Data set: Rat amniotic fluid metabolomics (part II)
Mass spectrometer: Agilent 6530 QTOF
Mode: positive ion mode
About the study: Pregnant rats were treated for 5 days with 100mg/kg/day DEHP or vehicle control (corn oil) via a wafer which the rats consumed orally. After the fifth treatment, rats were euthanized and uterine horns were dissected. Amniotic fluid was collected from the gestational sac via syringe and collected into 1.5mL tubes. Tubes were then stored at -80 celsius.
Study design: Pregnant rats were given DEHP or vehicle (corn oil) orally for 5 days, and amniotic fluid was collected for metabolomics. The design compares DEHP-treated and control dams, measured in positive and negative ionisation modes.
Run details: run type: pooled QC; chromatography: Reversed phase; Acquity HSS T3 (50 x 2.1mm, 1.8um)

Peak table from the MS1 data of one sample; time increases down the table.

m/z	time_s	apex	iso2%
673.109	39	1.8e4	-
689.082	39	7.9e3	-
987.187	39	6.3e3	-
527.067	40	5.1e3	-
55.052	41	1.2e4	-
573.049	41	5.4e3	-
405.024	41	6.3e3	-
280.134	41	5.2e3	-
529.087	42	2.3e4	-
551.069	42	2.3e4	-
252.970	42	2.3e4	-
451.005	42	1.9e4	-
643.033	42	1.7e4	-
665.014	42	1.0e4	-
567.042	42	1.0e4	-
466.979	42	9.3e3	-
444.997	42	8.6e3	-
765.079	42	7.9e3	-
276.143	42	4.3e3	-
781.050	42	4.0e3	-
659.004	42	4.0e3	-
310.112	42	2.3e4	-
175.022	42	1.9e4	-
147.027	42	1.5e4	-
667.104	42	1.1e4	19
157.012	42	1.1e4	-
965.205	42	9.3e3	24
147.073	42	8.3e3	-
111.006	42	5.8e3	-
981.178	42	5.7e3	29
637.017	42	5.1e3	-
193.033	42	4.5e3	-
119.015	42	3.9e3	-
615.034	43	1.4e4	-
212.007	43	9.3e3	-
545.053	43	5.4e3	-
423.008	43	4.6e3	-
210.060	43	4.0e3	-
645.124	43	2.7e4	16
943.224	43	2.3e4	17
959.194	43	1.2e4	23
523.072	44	1.4e4	-
975.161	44	4.2e3	28
661.089	44	4.1e3	-
937.207	44	8.7e3	-
262.040	44	5.8e3	-
247.092	45	1.3e4	-
952.172	45	4.8e3	-
953.177	45	4.8e3	18
915.227	46	1.5e4	12
166.027	46	1.2e4	-
930.192	48	9.0e3	-
901.237	48	4.2e3	-
638.101	50	5.8e3	-
177.086	50	2.0e4	-
170.020	50	6.0e3	-
135.006	51	6.2e3	-
152.035	51	3.1e4	3
84.044	51	1.2e4	-
55.054	52	1.5e4	-
460.087	52	6.4e3	-
192.034	53	4.9e3	-
186.112	54	1.4e4	-
148.095	54	1.3e4	-
203.138	54	6.5e3	-
156.076	54	4.5e3	-
139.049	55	6.8e3	-
348.069	55	4.0e3	-
277.162	55	2.2e4	-
414.738	55	2.2e4	-
135.008	55	6.1e3	-
828.468	55	5.8e3	-
499.073	55	4.8e3	-
84.080	55	4.8e3	-
207.873	55	4.7e3	-
346.010	56	7.1e3	-
288.203	56	2.4e4	-
158.117	56	6.8e3	-
175.117	56	6.2e3	-
286.149	56	6.1e3	-
144.605	56	5.9e3	-
204.062	56	5.9e3	-
219.018	57	7.1e3	-
297.015	57	4.6e3	-
166.057	57	7.9e3	-
110.012	57	7.3e3	-
184.083	57	5.7e3	-
205.029	57	4.5e3	-
187.071	58	8.6e3	-
252.983	58	6.0e3	-
102.055	58	4.8e3	-
399.010	58	1.1e4	-
405.026	58	1.0e4	-
567.038	58	7.7e3	-
56.050	58	4.5e3	-
191.018	59	6.1e3	-
321.013	59	5.8e3	-
591.037	59	3.0e4	6
221.095	59	2.1e4	-
161.011	59	4.6e3	-
